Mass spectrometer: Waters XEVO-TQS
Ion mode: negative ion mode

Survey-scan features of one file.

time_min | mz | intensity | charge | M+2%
8.96 | 336.804 | 1.0e6 | - | -
8.96 | 211.009 | 9.7e5 | - | -
8.96 | 156.911 | 6.5e5 | - | -
8.96 | 162.929 | 5.5e5 | - | -
9.00 | 172.916 | 3.3e6 | - | -
9.00 | 173.236 | 3.3e6 | - | -
9.00 | 95.000 | 2.6e6 | - | -
9.00 | 95.192 | 2.4e6 | - | -
9.00 | 116.833 | 2.4e6 | - | -
9.00 | 195.004 | 2.1e6 | - | -
9.00 | 117.281 | 1.7e6 | - | -
9.00 | 95.320 | 1.5e6 | - | -
9.00 | 140.841 | 1.5e6 | - | -
9.00 | 117.345 | 1.1e6 | - | -
9.00 | 255.374 | 9.2e5 | - | -
9.00 | 118.817 | 8.5e5 | - | -
9.00 | 59.402 | 7.9e5 | - | -
9.00 | 121.890 | 5.9e5 | - | -
9.00 | 190.906 | 5.3e5 | - | -
9.05 | 141.033 | 2.4e6 | - | -
9.05 | 154.798 | 1.8e6 | - | -
9.05 | 156.975 | 1.5e6 | - | -
9.05 | 255.118 | 9.3e5 | - | -
9.05 | 256.911 | 6.4e5 | - | -
9.05 | 83.220 | 6.4e5 | - | -
9.05 | 123.235 | 5.5e5 | - | -
9.05 | 194.299 | 5.5e5 | - | -
9.09 | 141.097 | 1.7e6 | - | -
9.09 | 258.703 | 9.4e5 | - | -
9.09 | 233.224 | 5.8e5 | - | -
9.13 | 116.769 | 3.2e6 | - | -
9.13 | 175.285 | 2.1e6 | - | -
9.13 | 119.073 | 1.1e6 | - | -
9.13 | 234.696 | 1.0e6 | - | -
9.13 | 336.484 | 9.8e5 | - | -
9.13 | 232.711 | 9.6e5 | - | -
9.13 | 191.162 | 4.8e5 | - | -
9.18 | 154.734 | 1.8e6 | - | -
9.18 | 155.182 | 1.4e6 | - | -
9.18 | 122.146 | 1.4e6 | - | -
9.18 | 232.775 | 1.2e6 | - | -
9.18 | 201.022 | 1.0e6 | - | -
9.18 | 232.647 | 9.7e5 | - | -
9.18 | 232.903 | 9.5e5 | - | -
9.18 | 118.881 | 7.7e5 | - | -
9.18 | 176.886 | 6.1e5 | - | -
9.18 | 122.018 | 5.9e5 | - | -
9.22 | 141.289 | 1.0e6 | - | -
9.22 | 203.198 | 5.5e5 | - | -
9.27 | 117.025 | 3.5e6 | - | -
9.27 | 154.862 | 2.6e6 | - | -
9.27 | 172.532 | 2.0e6 | - | -
9.27 | 66.125 | 1.1e6 | - | -
9.27 | 236.937 | 1.0e6 | - | -
9.27 | 292.697 | 1.0e6 | - | -
9.27 | 283.094 | 8.9e5 | - | -
9.27 | 232.967 | 8.5e5 | - | -
9.27 | 65.805 | 5.5e5 | - | -
9.27 | 174.261 | 4.1e5 | - | -
9.31 | 116.961 | 2.8e6 | - | -
9.31 | 194.555 | 2.8e6 | - | -
9.31 | 116.897 | 1.8e6 | - | -
9.31 | 154.990 | 1.4e6 | - | -
9.31 | 166.834 | 1.3e6 | - | -
9.31 | 178.870 | 8.2e5 | - | -
9.31 | 119.137 | 7.5e5 | - | -
9.31 | 180.983 | 5.4e5 | - | -
9.35 | 232.455 | 1.3e6 | - | -
9.35 | 173.941 | 1.1e6 | - | -
9.35 | 196.924 | 9.3e5 | - | -
9.35 | 165.874 | 8.0e5 | - | -
9.40 | 94.616 | 2.1e6 | - | -
9.40 | 140.905 | 1.4e6 | - | -
9.40 | 217.283 | 1.1e6 | - | -
9.40 | 195.260 | 1.0e6 | - | -
9.40 | 234.888 | 8.2e5 | - | -
9.40 | 196.860 | 6.6e5 | - | -
9.40 | 167.282 | 5.5e5 | - | -
9.40 | 190.778 | 5.2e5 | - | -
9.44 | 95.000 | 2.6e6 | - | -
9.44 | 155.246 | 1.9e6 | - | -
9.44 | 195.196 | 1.8e6 | - | -
9.44 | 140.969 | 1.7e6 | - | -
9.44 | 174.773 | 1.1e6 | - | -
9.44 | 174.133 | 6.8e5 | - | -
9.44 | 95.961 | 6.6e5 | - | -
9.44 | 336.420 | 5.2e5 | - | -
9.44 | 164.978 | 4.3e5 | - | -
9.44 | 195.388 | 4.0e5 | - | -
9.49 | 232.839 | 1.5e6 | - | -
9.49 | 336.548 | 1.4e6 | - | -
9.49 | 196.988 | 1.3e6 | - | -
9.49 | 154.926 | 1.3e6 | - | -
9.49 | 191.098 | 5.7e5 | - | -
9.53 | 233.031 | 1.6e6 | - | -
9.53 | 194.491 | 1.6e6 | - | -
9.53 | 190.842 | 8.5e5 | - | -
9.53 | 234.824 | 8.2e5 | - | -
9.53 | 304.796 | 7.1e5 | - | -
9.53 | 119.009 | 4.2e5 | - | -
